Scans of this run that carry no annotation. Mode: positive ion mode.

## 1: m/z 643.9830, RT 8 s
[155.027,100];
[195.058,68];
[304.088,92];
[337.091,76];
[418.803,51];
[514.992,49];
[515.763,62];
[525.040,49];
[530.962,57];
[545.128,59];
[557.856,84];
[570.893,65];
[580.363,68];
[603.050,65];
[612.805,59];
[621.998,62];
[640.975,57]

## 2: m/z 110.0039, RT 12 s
[74.923,10];
[81.028,9];
[82.008,38];
[83.008,7];
[86.988,100];
[87.993,14];
[95.007,13];
[96.005,29];
[96.981,37];
[100.021,98];
[104.965,8];
[104.999,57];
[105.998,8];
[110.004,95]

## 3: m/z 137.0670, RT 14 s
[92.044,1];
[96.037,1];
[137.067,100]

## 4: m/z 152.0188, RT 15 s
[76.069,100];
[77.072,11];
[88.045,6];
[111.003,6];
[128.019,6];
[130.012,3];
[152.018,57]

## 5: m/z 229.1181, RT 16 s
[86.056,2];
[87.065,1];
[90.047,1];
[96.038,1];
[111.042,1];
[111.078,1];
[114.062,5];
[115.065,2];
[117.072,1];
[127.030,1];
[130.080,1];
[132.061,22];
[140.015,1];
[149.060,1];
[156.077,1];
[160.058,1];
[166.099,1];
[168.013,1];
[193.067,2];
[217.928,1];
[229.118,100]

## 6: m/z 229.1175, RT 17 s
[96.029,1];
[114.062,3];
[123.023,1];
[126.051,1];
[130.048,1];
[132.061,12];
[133.049,1];
[139.037,1];
[142.015,1];
[153.018,1];
[154.010,1];
[193.068,1];
[196.056,1];
[211.073,1];
[212.064,2];
[213.115,2];
[214.158,1];
[223.109,1];
[229.117,100]

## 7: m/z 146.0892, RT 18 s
[84.038,2];
[86.055,1];
[86.093,2];
[87.037,3];
[98.090,2];
[99.043,1];
[101.017,2];
[103.118,2];
[104.064,7];
[121.995,2];
[123.064,2];
[128.078,4];
[128.104,3];
[129.018,3];
[133.996,2];
[146.089,100]

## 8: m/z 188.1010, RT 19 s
[76.034,2];
[84.075,14];
[85.059,2];
[86.058,3];
[88.070,3];
[98.976,2];
[99.094,2];
[102.085,5];
[114.050,3];
[114.085,3];
[126.088,10];
[130.049,9];
[141.097,3];
[141.951,2];
[143.067,3];
[144.109,23];
[145.109,2];
[146.082,2];
[146.976,2];
[147.069,2];
[153.093,2];
[157.059,2];
[160.094,3];
[169.034,3];
[169.056,2];
[173.088,3];
[188.102,100]

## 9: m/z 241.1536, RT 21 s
[140.058,1];
[151.051,1];
[152.082,1];
[152.980,1];
[154.070,1];
[158.997,1];
[165.062,3];
[166.074,1];
[167.030,2];
[168.061,1];
[168.084,1];
[170.017,1];
[178.068,1];
[178.130,1];
[179.076,1];
[180.090,1];
[193.927,1];
[195.083,1];
[196.057,2];
[196.080,11];
[197.080,1];
[204.087,1];
[212.051,1];
[222.092,3];
[223.118,1];
[224.046,1];
[224.098,1];
[241.154,100]

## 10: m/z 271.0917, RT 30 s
[85.023,4];
[122.019,8];
[133.046,13];
[139.046,100];
[140.028,8];
[140.051,7];
[271.090,21]

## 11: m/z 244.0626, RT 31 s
[86.090,3];
[91.044,2];
[119.087,10];
[132.063,12];
[135.068,3];
[140.026,3];
[146.046,3];
[147.079,10];
[151.121,4];
[152.029,3];
[153.028,4];
[153.054,4];
[163.115,2];
[164.105,51];
[165.107,16];
[166.091,3];
[167.055,4];
[182.068,2];
[183.053,6];
[185.080,5];
[198.054,4];
[198.076,3];
[198.134,5];
[202.014,3];
[212.032,4];
[221.000,2];
[227.036,5];
[244.062,100]

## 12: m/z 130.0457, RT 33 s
[84.039,58];
[85.022,13];
[112.072,8];
[130.045,100]

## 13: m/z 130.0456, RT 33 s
[84.039,23];
[85.019,8];
[88.032,8];
[88.948,7];
[112.073,5];
[113.055,4];
[114.026,4];
[130.046,100]

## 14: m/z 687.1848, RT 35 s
[189.037,100];
[190.039,9];
[207.047,15];
[355.088,52];
[356.093,11]

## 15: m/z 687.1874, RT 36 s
[189.036,100];
[190.042,9];
[191.041,4];
[207.046,19];
[208.049,5];
[355.089,56];
[356.086,7]

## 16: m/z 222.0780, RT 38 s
[88.031,5];
[110.028,5];
[112.035,11];
[116.049,6];
[130.047,100];
[134.023,5];
[134.056,8];
[153.006,7];
[154.938,7];
[160.099,8];
[175.993,5];
[179.054,6];
[180.071,14];
[186.043,4];
[190.969,7];
[203.042,5];
[205.142,4];
[222.082,22]

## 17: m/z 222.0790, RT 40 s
[76.005,6];
[88.031,23];
[112.035,7];
[122.022,12];
[122.054,85];
[130.046,100];
[131.029,5];
[133.038,6];
[136.931,17];
[140.065,6];
[141.947,7];
[158.027,6];
[164.036,28];
[170.030,11];
[172.942,7];
[175.048,5];
[178.123,9];
[180.069,22];
[186.059,9];
[190.961,8];
[192.054,6];
[204.062,27]

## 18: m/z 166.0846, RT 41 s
[110.028,6];
[120.077,100];
[131.043,4];
[149.057,7];
[166.082,48]

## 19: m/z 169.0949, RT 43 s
[86.089,4];
[89.051,5];
[93.066,4];
[99.005,5];
[124.073,3];
[127.027,5];
[140.998,5];
[141.063,3];
[141.097,7];
[151.043,4];
[151.093,4];
[154.041,5];
[167.062,5];
[169.094,100]

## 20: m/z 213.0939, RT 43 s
[137.018,34];
[138.025,10];
[138.999,12];
[149.065,9];
[166.065,33];
[167.082,6];
[168.013,5];
[170.050,13];
[170.077,38];
[177.065,10];
[183.908,6];
[185.100,100];
[195.116,9];
[211.071,17]

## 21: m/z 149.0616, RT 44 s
[105.024,41];
[106.035,35];
[130.003,100]

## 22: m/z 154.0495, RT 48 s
[92.047,4];
[96.009,4];
[106.989,4];
[111.037,4];
[112.045,11];
[118.918,3];
[131.050,4];
[136.924,3];
[154.048,100]

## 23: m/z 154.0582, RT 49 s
[81.027,16];
[95.079,18];
[109.052,28];
[112.049,100];
[122.035,38]

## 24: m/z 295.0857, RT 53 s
[88.043,7];
[122.067,6];
[123.073,17];
[132.045,7];
[168.010,7];
[172.041,5];
[197.060,11];
[213.917,5];
[214.969,8];
[228.072,6];
[231.020,7];
[252.016,7];
[252.914,5];
[270.913,6];
[279.088,6];
[281.976,8];
[284.075,9];
[285.893,5];
[290.049,7];
[295.085,100]

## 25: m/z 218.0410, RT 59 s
[136.928,7];
[141.083,5];
[200.088,5];
[202.048,5];
[203.077,3];
[204.056,13];
[218.044,100]

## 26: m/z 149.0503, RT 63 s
[105.028,100];
[132.004,28];
[132.017,35];
[146.026,32]

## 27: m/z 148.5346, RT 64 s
[105.022,100];
[132.001,84]

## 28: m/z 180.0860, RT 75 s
[112.066,6];
[113.977,5];
[121.023,20];
[122.025,9];
[135.025,8];
[137.064,5];
[139.967,3];
[141.045,6];
[150.004,7];
[151.008,6];
[153.040,5];
[155.009,9];
[156.027,7];
[157.033,6];
[165.001,3];
[165.063,5];
[168.014,8];
[173.022,26];
[174.036,9];
[180.086,100]

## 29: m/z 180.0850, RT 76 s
[97.984,4];
[121.023,30];
[131.992,8];
[150.055,3];
[155.008,3];
[156.024,6];
[161.013,3];
[165.031,7];
[168.016,7];
[169.031,4];
[174.024,3];
[180.086,100]

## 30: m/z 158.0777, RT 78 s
[83.044,100];
[113.982,5];
[121.020,16];
[121.040,4];
[125.000,11];
[153.953,5];
[155.008,6];
[158.078,21]

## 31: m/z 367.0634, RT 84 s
[115.957,6];
[115.991,8];
[120.054,11];
[151.033,14];
[187.912,9];
[199.022,49];
[208.103,8];
[209.926,10];
[211.098,11];
[229.099,9];
[236.079,10];
[255.027,12];
[257.059,10];
[288.035,6];
[288.885,7];
[319.046,8];
[324.024,5];
[349.135,6];
[365.136,100];
[367.061,19]

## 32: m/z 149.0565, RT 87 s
[89.058,5];
[105.028,10];
[109.985,7];
[117.025,7];
[132.037,5];
[135.006,5];
[149.057,100]

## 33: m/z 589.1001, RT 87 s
[134.057,4];
[143.880,5];
[197.073,4];
[244.061,4];
[257.982,9];
[304.002,3];
[306.044,100];
[306.669,6];
[307.049,25];
[309.039,4];
[326.971,3];
[355.053,6];
[375.221,4];
[397.008,4];
[399.113,4];
[408.088,5];
[460.017,4];
[485.051,3]

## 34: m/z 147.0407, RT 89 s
[91.046,14];
[100.076,8];
[105.029,5];
[118.938,6];
[119.044,14];
[129.001,5];
[130.005,7];
[147.042,100]

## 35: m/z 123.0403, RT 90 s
[95.044,100];
[96.047,15];
[97.004,6];
[108.961,7];
[123.040,51]

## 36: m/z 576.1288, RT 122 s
[180.062,5];
[192.031,7];
[218.010,6];
[236.021,11];
[254.033,15];
[272.044,3];
[327.104,4];
[345.110,4];
[371.092,3];
[397.070,35];
[398.074,7];
[415.081,100];
[416.085,20];
[417.081,4]

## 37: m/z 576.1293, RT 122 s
[174.020,5];
[180.063,5];
[192.032,6];
[210.040,4];
[218.011,5];
[236.022,11];
[254.033,15];
[327.098,5];
[345.109,6];
[397.072,40];
[398.077,12];
[415.082,100];
[416.085,22];
[417.087,4]

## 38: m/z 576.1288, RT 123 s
[192.030,4];
[218.011,6];
[236.022,10];
[254.034,20];
[327.105,6];
[345.115,5];
[353.078,4];
[371.092,6];
[397.071,45];
[398.073,10];
[415.080,100];
[416.084,26];
[417.084,4]

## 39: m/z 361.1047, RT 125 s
[105.029,48];
[106.031,4];
[128.981,6];
[141.017,6];
[141.088,5];
[163.074,53];
[164.077,6];
[167.113,5];
[180.064,100];
[180.125,3];
[181.067,17];
[182.072,8];
[183.101,5];
[222.059,4];
[232.094,3];
[234.013,5];
[254.025,4];
[255.122,4];
[277.006,3];
[279.121,5];
[308.055,8];
[314.095,4];
[326.098,4];
[332.005,5];
[334.002,4];
[334.931,4];
[334.989,4];
[359.190,4]

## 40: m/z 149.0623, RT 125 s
[105.028,100];
[113.981,40];
[114.051,19];
[121.062,15]

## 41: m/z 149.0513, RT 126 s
[105.027,100];
[113.980,23];
[117.028,29];
[122.050,24]

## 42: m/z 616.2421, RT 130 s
[109.064,14];
[122.025,39];
[124.025,16];
[169.060,18];
[185.105,16];
[186.073,14];
[227.175,13];
[255.173,56];
[283.165,34];
[287.101,33];
[288.106,16];
[288.149,13];
[301.184,40];
[303.067,40];
[319.201,31];
[331.950,23];
[333.951,13];
[335.698,14];
[349.093,22];
[351.970,13];
[359.116,13];
[373.957,21];
[477.991,17];
[479.140,17];
[485.142,14];
[539.947,14];
[540.000,14];
[616.244,100]

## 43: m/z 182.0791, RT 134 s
[79.048,4];
[107.044,100];
[108.047,7];
[159.964,3];
[166.031,10];
[170.040,4];
[182.079,19]

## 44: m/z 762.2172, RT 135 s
[113.996,22];
[134.038,4];
[166.031,14];
[184.037,25];
[185.040,4];
[190.048,24];
[207.029,4];
[208.042,100];
[209.042,15];
[210.040,12];
[217.059,8];
[277.084,5];
[312.030,4];
[325.119,5];
[330.082,4];
[355.083,4];
[359.681,6];
[366.088,5];
[373.090,14];
[374.089,14];
[390.112,54];
[390.159,7];
[391.118,13];
[396.133,5];
[400.077,5];
[421.065,6];
[559.122,4];
[759.926,5]

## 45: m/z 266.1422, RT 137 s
[85.021,79];
[86.013,8];
[105.029,11];
[107.046,16];
[129.062,11];
[130.045,78];
[131.051,11];
[136.082,9];
[144.100,12];
[158.053,13];
[165.024,13];
[169.083,10];
[175.083,11];
[181.015,29];
[185.095,10];
[187.047,13];
[191.109,12];
[199.033,11];
[205.089,14];
[207.065,100];
[208.069,13];
[217.042,16];
[230.013,13];
[233.060,11];
[248.094,14];
[249.148,10];
[251.064,10];
[262.998,14]

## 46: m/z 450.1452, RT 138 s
[113.032,12];
[114.034,6];
[140.043,24];
[140.062,7];
[144.008,100];
[145.011,5];
[163.074,5];
[171.075,5];
[179.086,5];
[184.042,21];
[186.053,6];
[207.075,64];
[208.075,6];
[217.060,28];
[218.069,9];
[234.085,57];
[235.072,7];
[273.074,10];
[274.113,5];
[346.129,5];
[350.081,64];
[351.086,16];
[352.085,5];
[365.089,5];
[390.118,9];
[391.113,5];
[427.029,7];
[450.147,6]

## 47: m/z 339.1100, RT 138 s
[85.019,5];
[129.063,3];
[135.041,3];
[142.936,3];
[154.059,3];
[160.992,5];
[163.076,10];
[166.083,4];
[176.018,3];
[178.033,10];
[205.015,3];
[206.069,3];
[243.138,4];
[256.042,5];
[268.873,4];
[271.048,3];
[277.106,4];
[303.089,5];
[337.105,100];
[337.147,8];
[339.110,7]

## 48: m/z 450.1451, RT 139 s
[100.034,5];
[101.050,5];
[101.068,12];
[113.029,8];
[140.041,29];
[141.046,4];
[144.008,84];
[146.002,8];
[164.069,5];
[166.026,6];
[184.040,25];
[206.092,5];
[207.075,54];
[208.079,11];
[217.063,39];
[234.087,61];
[235.088,7];
[273.073,5];
[274.077,4];
[296.049,4];
[317.103,5];
[335.031,4];
[350.080,100];
[351.088,17];
[352.080,12];
[390.112,11];
[391.126,8];
[430.104,4]

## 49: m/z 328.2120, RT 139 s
[85.023,19];
[99.035,8];
[102.048,4];
[120.004,5];
[121.099,13];
[147.084,6];
[149.057,15];
[152.068,33];
[154.078,5];
[163.070,4];
[177.104,6];
[184.111,4];
[209.093,4];
[214.044,4];
[229.150,6];
[233.065,5];
[241.172,5];
[251.129,39];
[251.164,5];
[275.130,5];
[280.996,5];
[286.133,4];
[293.159,6];
[304.016,5];
[311.179,8];
[326.129,14];
[326.171,4];
[328.211,100]

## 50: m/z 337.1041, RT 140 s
[79.048,1];
[85.021,2];
[116.056,2];
[130.046,2];
[131.048,1];
[137.057,16];
[143.988,2];
[163.075,10];
[176.027,1];
[176.122,1];
[179.070,3];
[191.991,1];
[205.086,2];
[213.053,1];
[217.085,2];
[245.077,2];
[249.078,5];
[261.077,2];
[273.075,2];
[275.099,3];
[281.105,3];
[292.086,1];
[299.202,1];
[317.171,2];
[335.061,2];
[335.098,2];
[335.151,1];
[337.103,100]

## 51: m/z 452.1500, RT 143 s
[149.081,4];
[152.087,15];
[165.096,5];
[271.163,3];
[282.157,2];
[285.141,38];
[286.146,7];
[299.156,4];
[300.165,73];
[301.168,15];
[302.146,2];
[331.132,21];
[332.132,4];
[452.151,100]

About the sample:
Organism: Homo sapiens
MS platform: maXis
Sample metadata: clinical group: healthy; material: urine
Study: DrugMetabolism
